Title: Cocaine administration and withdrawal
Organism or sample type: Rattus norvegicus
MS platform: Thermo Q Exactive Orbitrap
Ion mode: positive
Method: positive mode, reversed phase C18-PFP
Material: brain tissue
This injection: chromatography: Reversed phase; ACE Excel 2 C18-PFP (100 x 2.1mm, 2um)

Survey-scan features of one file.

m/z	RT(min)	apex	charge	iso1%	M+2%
638.5	2.96	2.5e5	-	-	-
95.6	2.96	2.4e5	-	-	-
850.8	2.97	1.3e5	1	47	-
682.9	2.97	4.8e5	1	9	-
909.7	2.97	1.7e5	1	49	-
546.6	2.98	1.6e5	1	18	-
794.5	2.99	6.5e5	-	-	-
793.6	2.99	2.8e5	-	-	-
708.7	2.99	1.5e5	-	-	-
596.1	2.99	1.3e6	-	-	-
794.1	2.99	6.6e5	-	-	-
214.1	2.99	2.1e5	1	23	-
729.1	2.99	2.0e5	-	-	-
477.1	2.99	1.7e5	-	-	-
786.7	2.99	1.3e5	-	-	-
590.2	3.00	1.9e5	-	-	-
786.4	3.00	1.8e5	-	-	-
679.3	3.01	4.0e5	-	-	-
558.1	3.01	1.7e5	-	-	-
765.9	3.01	1.7e5	-	-	-
905.3	3.01	1.3e5	1	17	13
744.0	3.01	1.3e5	-	-	-
754.3	3.02	3.4e5	-	-	-
595.3	3.02	2.5e5	-	-	-
743.6	3.02	1.5e5	-	-	-
603.7	3.03	1.6e5	1	9	-
958.9	3.03	1.7e5	1	45	-
770.9	3.04	7.3e5	-	-	-
767.6	3.04	6.0e5	-	-	-
639.8	3.04	2.0e5	1	28	-
617.0	3.05	2.5e5	-	-	-
736.4	3.06	4.5e5	-	-	-
476.3	3.06	4.3e5	1	24	-
578.6	3.06	1.8e5	1	46	-
589.2	3.06	1.8e5	-	-	-
591.7	3.06	1.6e5	1	32	-
735.9	3.07	2.4e5	-	-	-
761.5	3.09	7.8e5	-	-	-
609.5	3.09	4.4e5	1	9	-
813.7	3.09	3.6e5	1	39	-
651.0	3.09	1.4e5	-	-	-
160.2	3.09	4.9e5	1	14	-
609.3	3.09	2.6e5	1	15	-
813.4	3.09	2.5e5	1	55	-
376.1	3.09	2.2e5	1	18	-
139.2	3.10	6.1e5	1	11	-
732.5	3.10	2.2e5	1	26	-
234.1	3.11	2.7e6	1	12	2
217.1	3.11	1.6e6	1	12	3
239.1	3.11	2.3e5	1	13	-
449.8	3.11	1.9e5	-	-	-
454.9	3.11	1.6e5	1	28	-
658.4	3.11	1.6e5	-	-	-
810.8	3.11	1.4e5	1	40	-
822.7	3.11	5.5e5	-	-	-
732.9	3.11	1.6e5	1	32	-
662.5	3.12	2.7e5	-	-	-
758.0	3.13	6.8e5	-	-	-
606.4	3.13	2.6e5	1	16	-
752.2	3.13	1.6e5	-	-	-
716.2	3.14	2.0e5	1	16	-
894.8	3.15	1.3e5	-	-	-
95.8	3.17	1.3e5	-	-	-
520.3	3.18	3.2e5	1	24	10
721.9	3.18	2.8e5	1	22	-
902.1	3.19	2.7e5	-	-	-
601.7	3.19	1.3e5	1	24	-
763.0	3.20	1.5e5	-	-	-
719.2	3.21	2.5e5	-	-	-
719.0	3.22	2.7e5	-	-	-
898.7	3.22	2.4e5	1	8	-
223.0	3.23	2.5e5	1	24	-
206.1	3.23	2.1e5	1	23	-
994.9	3.25	1.3e5	-	-	-
741.1	3.27	3.3e5	-	-	-
564.3	3.28	2.5e5	1	30	6
96.0	3.29	2.6e5	-	-	-
151.2	3.30	1.6e6	1	19	3
150.2	3.30	1.7e5	-	-	-
102.2	3.36	3.4e5	-	-	-
608.3	3.37	2.0e5	1	31	15
313.2	3.37	1.6e5	-	-	-
817.1	3.38	1.6e5	-	-	-
204.1	3.40	3.5e5	-	-	-
470.0	3.41	5.7e5	1	18	5
453.4	3.41	3.2e5	1	26	6
870.9	3.41	2.1e5	-	-	-
475.4	3.41	1.5e5	1	28	-
871.4	3.42	4.1e5	-	-	-
697.3	3.42	2.7e5	1	8	-
130.3	3.42	1.3e5	-	-	-
732.5	3.44	1.8e5	1	21	-
652.3	3.44	1.3e5	1	32	24
198.0	3.45	7.8e6	-	-	-
182.2	3.45	2.2e6	1	15	-
199.0	3.45	2.2e6	1	14	-
180.3	3.45	1.2e6	-	-	-
361.8	3.45	4.2e5	1	24	9
382.9	3.45	2.8e5	-	-	-
596.9	3.45	2.5e5	-	-	-
595.9	3.45	2.0e5	-	-	-
597.8	3.45	1.6e5	-	-	-
181.2	3.46	8.4e6	-	-	-
377.4	3.46	8.3e5	1	32	-
360.7	3.46	8.3e5	-	-	-
203.1	3.46	5.9e5	-	-	-
594.9	3.46	2.8e5	-	-	-
197.4	3.47	1.7e6	-	-	-
135.2	3.47	3.3e5	-	-	-
594.0	3.47	1.9e5	-	-	-
376.4	3.47	1.4e5	-	-	-
357.2	3.52	3.1e5	-	-	-
389.3	3.53	1.3e5	-	-	-
204.2	3.57	1.3e5	-	-	-
379.3	3.59	3.3e5	1	10	-
401.3	3.65	2.4e5	-	-	-
280.3	3.66	1.7e5	1	29	-
90.1	3.68	5.3e5	-	-	-
150.2	3.69	5.8e6	-	-	-
151.2	3.69	1.3e6	1	11	-
299.0	3.69	8.2e5	-	-	-
167.0	3.69	7.6e5	-	-	-
181.9	3.69	5.1e5	-	-	-
300.0	3.69	3.9e5	1	18	-
168.1	3.69	2.2e5	-	-	-
172.1	3.69	2.1e5	-	-	-
182.9	3.69	1.6e5	-	-	-
149.3	3.69	3.5e5	-	-	-
298.0	3.69	2.1e5	-	-	-
166.4	3.69	1.6e5	-	-	-
423.3	3.71	2.3e5	-	-	-
180.1	3.72	7.0e5	-	-	-
163.1	3.73	2.2e5	-	-	-
445.3	3.76	2.8e5	-	-	-
243.1	3.78	3.7e5	1	18	-
171.2	3.78	2.3e6	1	11	-
341.0	3.78	2.0e5	1	19	8
467.2	3.81	2.6e5	1	19	-
467.4	3.82	3.1e5	1	16	-
300.3	3.85	1.5e5	-	-	-
318.9	3.85	7.0e5	-	-	-
301.2	3.85	5.3e5	-	-	-
602.9	3.85	4.9e5	-	-	-
603.9	3.85	4.1e5	1	51	18
302.1	3.85	3.2e5	-	-	-
320.0	3.85	3.1e5	1	33	14
318.2	3.85	1.9e5	-	-	-
489.5	3.86	3.1e5	1	10	-
480.9	3.86	1.4e5	1	27	-
147.1	3.89	1.4e5	-	-	-
511.4	3.90	2.6e5	-	-	-
512.1	3.90	1.3e5	-	-	-
212.1	3.91	2.1e5	-	-	-
533.3	3.94	2.2e5	1	21	-
533.5	3.94	3.0e5	1	16	-
220.1	3.94	2.2e5	1	17	-
366.3	3.98	9.5e5	1	24	4
555.5	3.98	2.4e5	1	14	-
96.1	4.01	3.9e5	-	-	-
577.5	4.02	2.6e5	1	42	-
957.5	4.03	1.6e5	1	24	-
95.5	4.04	1.3e5	-	-	-
599.5	4.05	2.2e5	1	19	-
195.9	4.06	3.0e5	-	-	-
139.2	4.08	3.6e5	1	10	-
195.2	4.08	2.4e5	-	-	-
213.0	4.08	1.9e5	1	17	-
212.1	4.08	5.2e5	-	-	-
621.5	4.08	2.2e5	-	-	-
211.4	4.08	2.1e5	-	-	-
435.1	4.11	1.4e5	-	-	-
449.8	4.15	1.8e5	1	24	-
665.5	4.15	1.5e5	1	41	-
464.5	4.17	1.7e5	-	-	-
96.8	4.19	2.2e6	1	3	-
479.2	4.20	2.1e5	1	22	-
95.6	4.20	1.6e5	-	-	-
493.8	4.22	1.9e5	-	-	-
508.5	4.25	2.3e5	-	-	-
523.2	4.27	1.9e5	-	-	-
966.4	4.27	2.7e5	1	27	29
977.6	4.27	2.6e5	-	-	-
198.1	4.27	1.8e5	-	-	-
971.8	4.28	1.9e5	1	76	27
537.9	4.29	2.3e5	1	9	26
552.5	4.32	2.4e5	-	-	-
567.3	4.33	1.6e5	-	-	-
581.8	4.36	1.4e5	-	-	-
914.4	4.37	2.4e5	1	74	-
921.9	4.37	1.8e5	1	57	-
977.0	4.37	1.8e5	1	15	-
596.6	4.37	1.6e5	-	-	-
982.2	4.37	1.6e5	1	67	-
821.4	4.37	1.6e5	-	-	-
908.8	4.38	2.5e5	1	75	6
930.1	4.38	1.5e5	1	45	-
611.3	4.38	1.3e5	-	-	-
242.0	4.47	1.5e6	1	21	7
256.7	4.47	2.0e5	1	17	-
225.2	4.47	6.9e5	-	-	-
255.9	4.47	1.7e5	-	-	-
926.3	4.47	1.3e5	-	-	-
227.1	4.48	3.2e5	1	20	-
226.1	4.49	8.1e5	-	-	-
209.2	4.49	3.1e5	-	-	-
199.1	4.49	3.1e5	1	19	-
95.6	4.55	2.3e5	-	-	-
95.9	4.66	1.6e5	-	-	-
992.6	4.69	2.6e5	-	-	-
239.2	4.69	1.7e5	1	16	17
256.0	4.69	1.6e5	1	30	15
95.5	4.70	1.5e5	-	-	-
158.2	4.71	3.8e5	1	13	8
904.6	4.74	1.5e5	-	-	-
279.2	4.76	1.4e5	1	20	11
244.2	4.77	1.7e5	1	21	-
971.4	4.82	2.6e5	1	52	-
923.5	4.82	2.0e5	-	-	-
953.5	4.82	2.0e5	-	-	-
974.5	4.82	1.8e5	-	-	-
918.8	4.82	1.7e5	-	-	-
897.9	4.82	1.6e5	-	-	-
948.2	4.82	1.4e5	1	52	-
793.4	4.82	1.4e5	-	-	-
941.9	4.82	4.9e5	-	-	-
960.6	4.82	3.4e5	1	68	29
950.3	4.82	3.2e5	-	-	-
993.8	4.82	2.3e5	-	-	-
957.9	4.82	2.3e5	-	-	-
908.4	4.82	1.8e5	1	77	-
932.7	4.82	1.7e5	-	-	-
882.3	4.82	1.6e5	-	-	-
944.7	4.82	1.3e5	-	-	-
994.9	4.83	2.8e5	1	80	-
989.0	4.83	2.7e5	-	-	-
979.7	4.83	2.1e5	-	-	-
954.2	4.83	2.1e5	1	48	-
933.9	4.83	2.0e5	-	-	-
940.7	4.83	1.6e5	-	-	-
912.4	4.83	1.5e5	-	-	-
869.3	4.83	1.5e5	1	68	-
966.6	4.83	1.4e5	-	-	-
985.5	4.84	2.2e5	-	-	-
939.3	4.84	1.7e5	-	-	-
873.0	4.84	1.5e5	1	34	-
952.8	4.84	1.3e5	-	-	-
225.3	4.85	3.6e5	1	18	-
878.8	4.86	3.2e5	-	-	-
852.1	4.86	2.5e5	-	-	-
827.0	4.86	1.6e5	1	24	-
878.6	4.86	2.5e5	1	41	-
906.8	4.86	2.3e5	-	-	-
781.2	4.86	1.4e5	-	-	-
186.3	4.87	2.3e5	-	-	-
969.2	4.87	1.6e5	-	-	-
935.0	4.87	1.4e5	-	-	-
95.8	4.88	2.2e5	-	-	-
803.3	4.88	1.9e5	1	27	15
374.7	4.90	1.3e5	1	20	-
209.2	4.94	4.1e5	1	19	-
468.2	4.97	2.2e5	1	17	-
198.7	5.01	1.9e5	-	-	-
306.2	5.05	4.5e6	1	18	2
289.0	5.05	8.2e5	1	20	-
311.3	5.05	5.1e5	1	20	-
288.3	5.05	2.3e5	-	-	-
145.2	5.06	1.4e5	-	-	-
400.4	5.08	2.5e5	1	33	9
341.8	5.09	2.8e5	-	-	-
540.2	5.09	2.4e5	1	39	12
198.9	5.09	2.4e5	-	-	-
426.4	5.10	2.2e5	1	35	-
246.1	5.11	3.4e5	1	15	-
277.9	5.11	2.9e5	1	23	-
283.2	5.11	1.9e5	-	-	-
229.2	5.11	2.3e5	1	21	-
96.1	5.12	1.8e5	-	-	-
324.4	5.14	2.6e6	1	22	4
323.5	5.14	4.6e5	-	-	-
346.3	5.14	2.4e5	1	28	-
647.1	5.14	1.8e5	1	39	-
337.3	5.16	2.2e5	1	25	-
332.1	5.16	2.9e5	1	21	-
426.2	5.17	1.9e5	1	29	-
378.2	5.23	1.4e7	1	19	3
361.1	5.23	3.6e6	1	18	3
383.3	5.23	1.6e6	1	24	4
330.0	5.23	3.4e5	1	23	-
313.1	5.23	1.7e5	-	-	-
450.1	5.23	1.3e5	1	26	17
335.3	5.24	1.8e5	1	19	-
279.1	5.25	5.0e5	1	19	-
87.1	5.25	4.6e5	1	7	-
334.2	5.25	2.3e5	-	-	-
301.3	5.25	1.7e5	1	28	-
102.2	5.26	3.2e5	-	-	-
164.9	5.26	1.3e5	-	-	-
340.1	5.29	1.3e5	1	22	-
290.1	5.31	1.5e5	1	31	15
432.5	5.36	4.3e5	-	-	-
542.3	5.36	2.7e5	1	27	-
500.2	5.36	1.9e5	1	52	-
492.1	5.36	1.8e5	1	46	-
450.2	5.36	1.5e7	1	25	4
433.2	5.36	4.7e6	1	23	3
455.4	5.36	3.2e6	1	26	4
522.2	5.36	2.4e5	1	41	-
368.1	5.39	3.2e5	1	30	-
494.4	5.40	2.9e5	1	30	-
316.1	5.40	1.6e5	-	-	-
318.1	5.41	1.7e5	1	26	-
714.2	5.42	6.7e5	1	44	12
719.5	5.42	2.7e5	1	43	20
544.4	5.42	4.0e5	1	38	25
566.3	5.42	1.3e5	1	33	-
502.3	5.43	2.1e5	1	40	-
394.2	5.44	9.6e5	1	24	5
520.5	5.44	4.9e5	-	-	-
478.3	5.44	4.6e5	1	22	-
399.4	5.44	3.9e5	1	28	-
500.4	5.44	1.4e5	-	-	-
505.1	5.46	3.0e6	1	24	6
594.1	5.46	1.3e5	-	-	-
522.3	5.46	1.3e7	1	25	6
527.5	5.46	4.1e6	1	28	6
606.2	5.46	2.0e5	1	54	-
564.1	5.46	1.5e5	1	44	-
370.2	5.47	1.3e6	1	25	-
726.4	5.47	2.1e5	-	-	-
353.2	5.47	1.8e5	1	30	-
375.4	5.48	4.7e5	1	27	-
726.7	5.48	1.5e5	-	-	-
725.8	5.48	1.4e5	-	-	-
656.2	5.50	1.9e5	1	53	23
346.1	5.50	7.9e5	1	25	6
351.3	5.50	3.5e5	1	25	-
642.3	5.50	2.5e5	1	39	16
198.9	5.50	1.8e5	-	-	-
496.4	5.51	5.6e5	1	28	9
518.4	5.51	2.1e5	1	28	-
420.2	5.51	1.8e5	1	38	-
425.4	5.51	1.5e5	1	31	-
396.1	5.53	2.0e6	1	26	4
401.4	5.53	7.3e5	1	30	-
778.6	5.53	3.5e5	1	37	-
379.3	5.53	2.6e5	1	27	-
777.7	5.53	2.1e5	-	-	-
594.3	5.54	9.3e6	1	33	7
522.4	5.54	1.3e6	1	28	7
544.4	5.54	6.2e5	1	28	-
303.3	5.54	2.6e5	1	27	-
754.5	5.54	1.7e5	1	37	15
959.1	5.54	1.6e5	1	53	-
599.5	5.55	4.1e6	1	36	8
577.1	5.55	1.7e6	1	32	8
480.2	5.55	8.8e5	1	25	9
320.2	5.55	6.0e5	1	18	-
325.3	5.55	3.2e5	1	28	-
730.7	5.55	2.1e5	-	-	-
502.3	5.55	2.0e5	1	40	-
372.2	5.56	1.9e6	1	24	4
730.2	5.56	5.8e5	-	-	-
355.2	5.56	2.5e5	1	25	-
731.6	5.56	2.2e5	1	45	-
377.4	5.56	9.1e5	1	26	-
422.2	5.57	3.1e5	1	30	-
427.4	5.57	2.8e5	1	29	-
296.1	5.58	3.2e5	1	27	-
335.3	5.58	2.2e5	-	-	-
279.3	5.58	1.8e5	1	18	-
296.2	5.58	3.2e5	1	27	-
301.3	5.58	2.3e5	1	25	-
456.2	5.60	5.2e5	1	30	8
461.5	5.60	3.4e5	1	30	-
96.7	5.60	2.0e5	-	-	-
167.2	5.60	1.3e5	-	-	-
398.1	5.61	2.8e5	1	31	-
403.4	5.61	2.7e5	1	27	-
343.0	5.61	1.3e5	-	-	-
780.5	5.62	1.3e5	-	-	-
351.3	5.62	5.6e5	1	29	-
346.2	5.62	4.8e5	-	-	-
538.3	5.62	2.7e5	1	40	14
671.6	5.63	2.0e6	1	41	10
649.2	5.63	7.8e5	1	38	8
460.4	5.63	1.5e5	-	-	-
666.4	5.64	4.3e6	1	36	9
327.3	5.64	1.2e6	1	20	-
322.2	5.64	8.2e5	1	23	4
353.4	5.64	5.9e5	1	22	-
305.3	5.66	3.0e5	1	27	-
708.4	5.66	1.8e5	1	38	17
374.1	5.68	6.8e6	1	21	3
734.6	5.68	4.9e6	-	-	-
379.4	5.68	3.3e6	1	20	4
357.2	5.68	9.2e5	1	18	-
733.5	5.68	3.7e5	-	-	-
736.8	5.68	3.2e5	1	20	-
331.3	5.69	2.2e5	1	26	-
303.3	5.69	1.7e5	-	-	-
